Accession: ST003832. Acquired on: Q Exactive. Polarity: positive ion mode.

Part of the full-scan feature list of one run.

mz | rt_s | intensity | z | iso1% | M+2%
184.124 | 845 | 7.9e5 | - | - | -
197.101 | 848 | 8.2e5 | - | - | -
144.982 | 873 | 8.2e5 | - | - | -
144.982 | 879 | 8.9e5 | - | - | -
144.982 | 924 | 9.5e5 | - | - | -
144.982 | 1004 | 1.1e6 | - | - | -
144.982 | 1035 | 1.1e6 | 1 | 5 | -
165.087 | 1055 | 3.0e6 | 1 | 5 | -
135.076 | 1067 | 9.3e5 | - | - | -
89.107 | 1069 | 8.1e5 | 1 | 5 | -
118.086 | 1102 | 1.3e6 | - | - | -
128.948 | 1104 | 1.8e6 | - | - | -
128.991 | 1104 | 9.3e5 | - | - | -
128.947 | 1104 | 7.1e5 | - | - | -
128.949 | 1108 | 2.1e6 | - | - | -
696.819 | 1108 | 9.7e5 | - | - | -
208.938 | 1110 | 7.3e6 | - | - | -
128.958 | 1110 | 2.3e6 | - | - | -
275.913 | 1110 | 1.8e6 | - | - | -
128.915 | 1110 | 1.0e6 | - | - | -
643.837 | 1110 | 8.2e5 | - | - | -
605.791 | 1110 | 7.5e5 | - | - | -
234.930 | 1110 | 7.2e5 | - | - | -
592.828 | 1111 | 5.3e6 | - | - | -
764.736 | 1111 | 1.8e6 | 1 | 10 | -
274.934 | 1111 | 1.3e6 | - | - | -
727.819 | 1111 | 1.2e6 | - | - | -
769.810 | 1111 | 1.1e6 | 1 | 16 | -
950.738 | 1111 | 8.1e5 | - | - | -
948.765 | 1111 | 6.7e5 | - | - | -
234.917 | 1113 | 9.5e7 | 1 | 3 | -
318.899 | 1113 | 2.0e7 | - | - | -
446.845 | 1113 | 1.9e7 | 1 | 5 | -
402.882 | 1113 | 1.3e7 | - | - | -
296.917 | 1113 | 1.1e7 | 1 | 4 | -
486.838 | 1113 | 1.1e7 | - | - | -
464.882 | 1113 | 8.1e6 | 1 | 6 | -
486.864 | 1113 | 7.4e6 | 1 | 7 | 4
570.846 | 1113 | 6.6e6 | - | - | -
508.846 | 1113 | 5.9e6 | 1 | 6 | 3
380.899 | 1113 | 5.6e6 | - | - | -
654.828 | 1113 | 5.2e6 | 1 | 10 | 4
632.846 | 1113 | 5.0e6 | 1 | 10 | 5
526.883 | 1113 | 5.0e6 | 1 | 9 | -
548.865 | 1113 | 4.9e6 | 1 | 7 | 5
676.809 | 1113 | 4.3e6 | 1 | 11 | -
716.828 | 1113 | 4.2e6 | 1 | 10 | -
636.792 | 1113 | 3.8e6 | 1 | 10 | -
252.928 | 1113 | 3.7e6 | - | - | -
592.803 | 1113 | 3.7e6 | 1 | 11 | 11
212.936 | 1113 | 2.8e6 | - | - | -
822.793 | 1113 | 2.7e6 | 1 | 16 | -
906.775 | 1113 | 2.4e6 | 1 | 18 | -
720.774 | 1113 | 2.1e6 | 1 | 12 | -
782.773 | 1113 | 2.0e6 | 1 | 15 | -
968.775 | 1113 | 1.8e6 | 1 | 21 | -
610.864 | 1113 | 1.8e6 | - | - | -
276.914 | 1113 | 1.3e6 | - | - | -
358.918 | 1113 | 1.3e6 | - | - | -
826.738 | 1113 | 1.1e6 | - | - | -
778.828 | 1113 | 1.1e6 | - | - | -
853.792 | 1113 | 1.1e6 | 1 | 16 | -
685.828 | 1113 | 1.0e6 | - | - | -
811.802 | 1113 | 9.8e5 | 1 | 17 | -
954.684 | 1113 | 9.6e5 | - | - | -
895.784 | 1113 | 9.2e5 | - | - | -
674.837 | 1113 | 7.4e5 | 1 | 21 | -
541.819 | 1113 | 7.4e5 | - | - | -
791.792 | 1113 | 7.4e5 | - | - | -
623.828 | 1113 | 7.1e5 | - | - | -
932.702 | 1113 | 7.1e5 | - | - | -
833.784 | 1113 | 7.0e5 | - | - | -
749.801 | 1113 | 6.9e5 | - | - | -
979.766 | 1113 | 6.7e5 | - | - | -
718.801 | 1113 | 6.1e5 | - | - | -
128.953 | 1114 | 2.7e8 | 1 | 1 | 1
274.910 | 1114 | 7.6e7 | - | - | -
340.881 | 1114 | 4.2e7 | 1 | 4 | 2
168.946 | 1114 | 3.9e7 | 1 | 1 | 1
380.874 | 1114 | 2.7e7 | 1 | 4 | -
424.864 | 1114 | 1.2e7 | 1 | 5 | -
314.902 | 1114 | 4.8e6 | - | - | -
614.809 | 1114 | 4.3e6 | - | - | -
698.791 | 1114 | 3.4e6 | - | - | -
738.810 | 1114 | 2.9e6 | 1 | 13 | 6
800.810 | 1114 | 2.7e6 | 1 | 10 | -
884.793 | 1114 | 2.5e6 | 1 | 13 | -
694.846 | 1114 | 1.8e6 | - | - | -
990.758 | 1114 | 1.5e6 | 1 | 22 | -
928.758 | 1114 | 1.4e6 | - | - | -
698.765 | 1114 | 1.3e6 | - | - | -
358.892 | 1114 | 1.3e6 | - | - | -
864.782 | 1114 | 8.4e5 | 1 | 15 | -
612.837 | 1114 | 7.5e5 | - | - | -
937.775 | 1114 | 7.2e5 | - | - | -
552.810 | 1116 | 9.8e6 | 1 | 6 | 4
530.829 | 1116 | 4.6e6 | 1 | 6 | 3
658.773 | 1116 | 4.3e6 | 1 | 10 | -
804.758 | 1116 | 1.6e6 | - | - | -
780.801 | 1116 | 8.9e5 | - | - | -
